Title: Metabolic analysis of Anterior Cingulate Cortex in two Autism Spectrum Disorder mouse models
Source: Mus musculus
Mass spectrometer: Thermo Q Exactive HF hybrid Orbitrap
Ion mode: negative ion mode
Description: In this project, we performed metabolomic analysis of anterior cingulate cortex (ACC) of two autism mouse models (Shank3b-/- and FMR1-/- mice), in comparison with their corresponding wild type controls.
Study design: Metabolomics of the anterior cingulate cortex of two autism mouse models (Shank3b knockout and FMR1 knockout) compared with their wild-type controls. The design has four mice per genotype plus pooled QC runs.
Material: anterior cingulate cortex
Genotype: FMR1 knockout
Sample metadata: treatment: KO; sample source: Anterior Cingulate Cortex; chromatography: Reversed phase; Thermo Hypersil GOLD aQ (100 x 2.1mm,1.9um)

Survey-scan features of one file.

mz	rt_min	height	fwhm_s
235.909	8.04	1.9e5	13
234.911	8.04	1.2e5	21
112.052	8.05	5.0e5	540
115.899	8.05	1.8e5	3
115.899	8.08	1.8e5	3
116.932	8.08	1.4e5	4
236.093	8.08	4.9e5	4
236.042	8.09	1.9e5	8
116.907	8.10	1.7e5	6
134.048	8.11	1.3e5	5
115.942	8.12	1.6e5	4
116.950	8.12	1.4e5	4
235.038	8.12	1.1e5	3
115.898	8.13	1.9e5	2
116.906	8.13	1.7e5	2
115.898	8.15	1.8e5	1
116.906	8.15	1.6e5	1
236.036	8.15	1.0e5	2
773.408	8.15	9.4e4	7
115.923	8.17	1.3e5	2
235.906	8.17	1.8e5	5
145.087	8.17	1.4e5	9
168.103	8.17	1.1e5	4
234.909	8.17	1.0e5	5
236.039	8.18	1.9e5	9
115.943	8.18	1.9e5	3
116.952	8.18	1.7e5	3
235.040	8.18	1.3e5	4
115.077	8.22	5.7e5	9
115.923	8.22	2.0e5	3
160.939	8.22	2.0e5	2
116.931	8.22	1.7e5	3
255.089	8.23	3.9e5	5
115.944	8.23	2.1e5	4
523.242	8.23	1.4e5	4
235.912	8.24	1.3e5	4
375.132	8.24	2.9e5	5
115.899	8.27	1.9e5	6
116.907	8.27	1.7e5	6
564.285	8.29	4.7e5	4
115.924	8.29	1.7e5	11
116.931	8.29	1.5e5	6
115.943	8.30	1.9e5	6
255.228	8.30	1.0e5	3
234.908	8.30	9.4e4	5
829.045	8.30	1.6e5	4
995.457	8.30	1.3e5	4
995.255	8.31	1.9e5	4
235.912	8.31	1.5e5	1
234.914	8.31	9.3e4	4
1244.822	8.31	6.4e5	5
1243.820	8.31	3.3e5	4
1258.802	8.31	2.0e5	5
995.656	8.31	1.1e5	4
1244.071	8.32	7.4e5	4
711.039	8.32	1.3e5	4
1258.051	8.32	1.3e5	4
995.055	8.32	1.3e5	3
1244.321	8.33	9.5e5	4
710.609	8.33	2.6e5	4
1258.301	8.33	1.9e5	4
710.896	8.33	1.7e5	5
151.040	8.33	1.1e5	22
710.753	8.33	2.3e5	5
115.899	8.33	2.1e5	2
710.466	8.33	2.0e5	3
283.258	8.33	1.2e5	6
234.912	8.33	1.1e5	17
115.944	8.34	2.0e5	3
1115.887	8.34	1.2e5	4
115.925	8.35	1.3e5	9
236.036	8.35	1.6e5	3
235.906	8.35	1.4e5	2
1115.553	8.35	1.3e5	4
460.177	8.35	1.2e5	9
116.951	8.37	1.6e5	6
235.039	8.37	1.2e5	6
115.916	8.38	9.5e4	6
116.932	8.41	1.5e5	7
115.899	8.42	2.1e5	6
235.910	8.42	1.9e5	17
116.906	8.42	1.7e5	3
384.939	8.42	1.6e5	315
235.963	8.42	1.2e5	3
1243.570	8.42	9.9e4	4
115.943	8.42	1.9e5	3
236.036	8.42	1.7e5	3
116.951	8.42	1.5e5	3
115.925	8.43	1.2e5	4
710.611	8.43	9.4e4	2
1243.822	8.43	2.3e5	4
235.039	8.43	1.3e5	2
115.944	8.45	2.1e5	4
236.041	8.45	1.8e5	6
116.952	8.45	1.7e5	4
116.934	8.45	9.7e4	5
516.269	8.45	9.7e4	4
115.916	8.46	9.7e4	11
235.043	8.47	1.3e5	5
115.943	8.48	1.8e5	2
116.951	8.48	1.5e5	2
115.897	8.48	1.7e5	3
235.906	8.48	1.6e5	5
235.039	8.48	1.3e5	5
234.908	8.48	9.6e4	2
235.988	8.51	1.4e5	17
115.923	8.51	1.6e5	1
116.932	8.51	1.5e5	2
115.899	8.52	2.0e5	3
116.906	8.52	1.7e5	7
383.941	8.52	1.7e5	305
236.036	8.52	1.5e5	2
183.103	8.58	1.1e5	8
115.916	8.59	1.1e5	3
116.952	8.61	1.6e5	2
115.943	8.61	2.1e5	4
115.916	8.62	9.7e4	3
236.037	8.62	1.5e5	5
235.988	8.63	1.3e5	12
115.927	8.63	1.0e5	2
173.119	8.64	2.5e5	5
115.944	8.65	2.2e5	2
235.912	8.65	1.4e5	4
1245.605	8.66	1.8e5	5
1245.855	8.66	1.7e5	5
115.899	8.67	2.2e5	4
235.908	8.67	1.8e5	1
116.906	8.67	1.7e5	4
234.910	8.67	1.1e5	4
1246.106	8.68	1.5e5	4
115.916	8.68	1.1e5	4
1245.354	8.69	1.5e5	4
236.038	8.70	1.9e5	2
116.951	8.70	1.7e5	2
793.015	8.70	1.1e5	4
215.129	8.70	2.8e5	5
115.944	8.70	2.0e5	3
792.683	8.70	1.7e5	9
236.042	8.70	1.7e5	3
116.952	8.70	1.5e5	3
115.899	8.71	1.9e5	2
235.911	8.71	1.6e5	2
116.907	8.71	1.5e5	2
234.914	8.71	9.9e4	3
225.008	8.72	1.6e5	4
236.038	8.73	1.8e5	3
235.040	8.75	1.3e5	12
792.352	8.76	2.0e5	5
115.898	8.76	2.4e5	11
235.908	8.76	1.7e5	7
955.139	8.77	1.4e5	4
955.473	8.77	9.5e4	3
792.018	8.78	1.7e5	4
954.471	8.78	1.5e5	5
115.916	8.80	1.1e5	3
997.504	8.81	9.5e4	5
235.988	8.82	1.3e5	4
458.161	8.83	2.9e5	6
235.905	8.85	1.4e5	4
1221.510	8.85	1.0e5	3
235.912	8.86	1.5e5	9
235.988	8.86	1.1e5	2
234.914	8.86	9.3e4	9
115.916	8.88	9.7e4	4
236.040	8.89	1.8e5	9
264.910	8.90	1.1e5	149
115.916	8.90	1.1e5	7
283.257	8.90	9.4e4	8
849.204	8.91	1.2e5	2
707.922	8.92	2.6e5	5
991.494	8.93	8.0e5	4
115.943	8.93	2.7e5	2
992.295	8.93	2.2e5	5
116.951	8.93	2.1e5	5
1253.348	8.93	2.8e5	5
1241.373	8.93	1.8e5	3
1254.850	8.93	1.4e5	5
288.219	8.94	1.6e5	6
137.709	8.94	1.6e5	5
707.636	8.94	1.1e5	4
991.293	8.94	6.3e5	5
992.095	8.94	4.7e5	4
115.899	8.94	2.7e5	2
825.910	8.94	2.5e5	4
991.092	8.94	2.3e5	5
826.412	8.94	2.2e5	4
137.737	8.94	2.1e5	5
137.765	8.94	2.0e5	5
1245.364	8.94	1.9e5	5
235.909	8.94	1.7e5	2
1245.615	8.94	1.6e5	4
708.351	8.94	1.5e5	6
137.793	8.94	1.4e5	5
234.911	8.94	1.1e5	2
137.821	8.94	1.0e5	5
991.694	8.95	7.9e5	4
991.894	8.95	5.8e5	5
1253.598	8.95	4.3e5	5
1254.349	8.95	3.7e5	5
708.065	8.95	3.5e5	3
1245.114	8.95	2.2e5	5
707.779	8.95	1.6e5	5
708.495	8.95	1.2e5	3
1245.865	8.95	1.2e5	5
126.930	8.95	1.4e5	50
826.077	8.96	3.8e5	3
115.923	8.96	2.5e5	5
231.870	8.96	2.2e5	245
708.208	8.96	2.1e5	5
992.495	8.96	1.2e5	5
825.743	8.96	9.6e4	4
248.986	8.96	1.7e5	4
325.023	8.97	4.9e5	4
231.064	8.97	2.0e5	4
327.019	8.97	1.6e5	4
235.963	8.97	1.2e5	10
326.021	8.97	6.5e5	4
273.128	8.98	2.6e5	4
1244.520	8.98	1.3e5	3
116.907	9.00	1.8e5	3
185.119	9.00	1.8e5	6
115.899	9.01	2.5e5	6
234.913	9.01	1.0e5	6
235.910	9.02	1.7e5	6
1185.601	9.03	7.5e5	4
1185.350	9.03	5.6e5	4
1185.099	9.03	2.5e5	4
1186.102	9.03	4.8e5	5
115.926	9.04	1.5e5	11
116.934	9.04	1.3e5	8
115.916	9.04	9.8e4	1
1090.555	9.04	9.9e4	4
236.042	9.05	1.7e5	14
115.923	9.06	1.7e5	4
116.932	9.06	1.5e5	9
1152.917	9.06	9.9e4	7
1153.917	9.07	1.2e5	10
1153.251	9.07	1.3e5	8
1153.585	9.09	2.1e5	8
235.988	9.10	1.1e5	9
236.035	9.11	9.6e4	3
116.907	9.11	1.7e5	4
234.914	9.11	9.3e4	4
138.020	9.12	4.4e5	6
476.714	9.13	1.1e5	3
116.952	9.14	1.8e5	4
115.916	9.14	1.1e5	5
888.733	9.14	1.2e5	5
115.899	9.15	2.3e5	4
1110.564	9.15	9.7e4	7
214.145	9.16	3.4e5	4
1335.363	9.16	1.6e5	4
1334.862	9.17	2.1e5	5
1334.610	9.17	1.9e5	4
116.933	9.17	1.1e5	5
115.943	9.17	2.4e5	7
235.906	9.17	1.6e5	11
235.988	9.17	1.2e5	4
234.910	9.17	1.1e5	8
1335.613	9.18	1.2e5	5
115.916	9.18	1.3e5	3
887.734	9.18	1.0e5	3
235.912	9.19	1.4e5	2
116.907	9.19	1.4e5	2
462.193	9.19	1.3e5	6
115.943	9.20	2.6e5	5
116.952	9.20	1.8e5	17
236.039	9.20	1.7e5	11
115.916	9.21	1.2e5	4
115.924	9.23	1.9e5	2
116.933	9.23	1.6e5	6
115.900	9.23	1.9e5	2
859.389	9.23	1.7e5	6
859.722	9.23	1.2e5	5
858.723	9.24	1.1e5	4
115.898	9.25	2.6e5	5
859.056	9.25	2.1e5	5
228.875	9.27	9.5e4	170
115.916	9.27	1.2e5	3
236.036	9.28	1.3e5	4
237.978	9.29	1.3e5	29
977.999	9.31	1.6e5	5
987.160	9.31	3.9e5	6
987.828	9.32	2.6e5	5
651.663	9.33	1.0e5	5
115.944	9.34	2.7e5	3
986.826	9.34	2.5e5	6
116.952	9.34	1.9e5	8
987.494	9.34	3.3e5	6
201.859	9.35	8.7e5	297
230.870	9.35	8.2e5	296
198.865	9.35	4.1e5	265
144.046	9.35	3.3e5	6
202.858	9.36	2.4e5	266
1182.849	9.36	3.7e5	4
1182.598	9.36	2.9e5	4
115.942	9.36	1.9e5	3
1183.350	9.37	2.2e5	4
316.780	9.37	1.7e5	33
115.916	9.37	1.2e5	3
1182.348	9.37	1.2e5	4
236.040	9.38	1.7e5	13
116.952	9.40	1.5e5	2
115.899	9.41	2.6e5	7
116.907	9.41	1.8e5	7
235.911	9.41	1.6e5	7
115.916	9.41	1.3e5	2
115.926	9.43	1.4e5	8
986.301	9.43	1.1e5	5
115.923	9.44	2.4e5	3
116.931	9.44	1.7e5	4
235.963	9.44	9.3e4	5
1233.379	9.45	7.0e5	5
159.103	9.45	1.7e5	6
1232.878	9.45	9.7e5	5
1233.129	9.45	9.6e5	5
1232.376	9.45	3.0e5	4
1246.856	9.46	1.1e5	3
1232.627	9.47	6.6e5	5
235.906	9.47	1.3e5	5
986.101	9.47	1.0e5	4
115.916	9.47	1.0e5	4
115.898	9.48	2.6e5	3
116.905	9.48	1.7e5	5
236.036	9.48	1.2e5	1
415.221	9.49	1.1e5	4
236.042	9.51	1.4e5	6
214.875	9.51	1.0e5	229
116.951	9.54	1.4e5	3
116.932	9.55	1.6e5	3
1384.576	9.55	9.9e4	4
1139.817	9.55	9.3e4	4
115.898	9.56	2.6e5	3
116.906	9.56	1.7e5	3
1384.910	9.56	1.4e5	3
460.177	9.56	9.9e4	4
1385.244	9.57	1.3e5	5
1385.575	9.57	1.1e5	3
185.155	9.59	1.3e5	653
851.368	9.59	1.1e5	1
115.917	9.60	1.2e5	5
160.974	9.60	9.9e4	6
1006.437	9.61	1.2e5	2
763.332	9.61	1.3e5	3
1133.801	9.62	2.0e5	6
790.520	9.62	2.2e5	2
1133.550	9.62	1.1e5	5
922.527	9.63	2.5e5	4
790.558	9.63	1.7e5	6
851.678	9.63	1.1e5	2
885.624	9.63	3.0e5	2
1134.301	9.63	2.3e5	4
922.818	9.63	1.7e5	3
907.239	9.63	1.4e5	6
115.898	9.64	3.2e5	8
1134.051	9.64	2.4e5	5
885.663	9.64	2.4e5	2
116.906	9.64	2.1e5	8
907.040	9.64	1.4e5	5
737.886	9.64	1.0e5	2
885.466	9.64	2.2e5	3
790.664	9.64	1.9e5	5
820.061	9.64	1.8e5	5
1054.360	9.64	9.4e4	3
116.953	9.65	1.7e5	4
887.900	9.65	1.5e5	3
160.901	9.65	9.4e4	4
885.385	9.65	2.0e5	3
225.008	9.65	1.7e5	5
962.463	9.65	1.5e5	2
1006.530	9.65	1.5e5	5
763.296	9.65	1.4e5	5
236.037	9.65	1.3e5	4
819.874	9.66	3.3e5	4
115.944	9.66	2.7e5	4
885.544	9.66	2.7e5	3
851.525	9.66	2.5e5	6
820.023	9.66	2.5e5	3
763.437	9.66	2.1e5	3
962.812	9.66	2.1e5	5
851.368	9.66	2.0e5	5
790.628	9.66	1.7e5	5
851.640	9.66	1.7e5	5
885.343	9.66	1.6e5	2
819.801	9.66	1.6e5	3
115.916	9.66	1.3e5	6
1107.182	9.66	1.3e5	6
819.948	9.66	3.1e5	2
851.485	9.66	3.0e5	2
885.585	9.66	2.7e5	3
851.290	9.66	2.2e5	2
922.400	9.66	2.1e5	2
885.786	9.66	2.1e5	6
790.594	9.66	2.1e5	5
962.506	9.66	1.9e5	4
851.602	9.66	1.8e5	5
1006.669	9.66	1.0e5	3
885.706	9.67	3.0e5	1
790.523	9.67	2.8e5	3
851.446	9.67	2.6e5	2
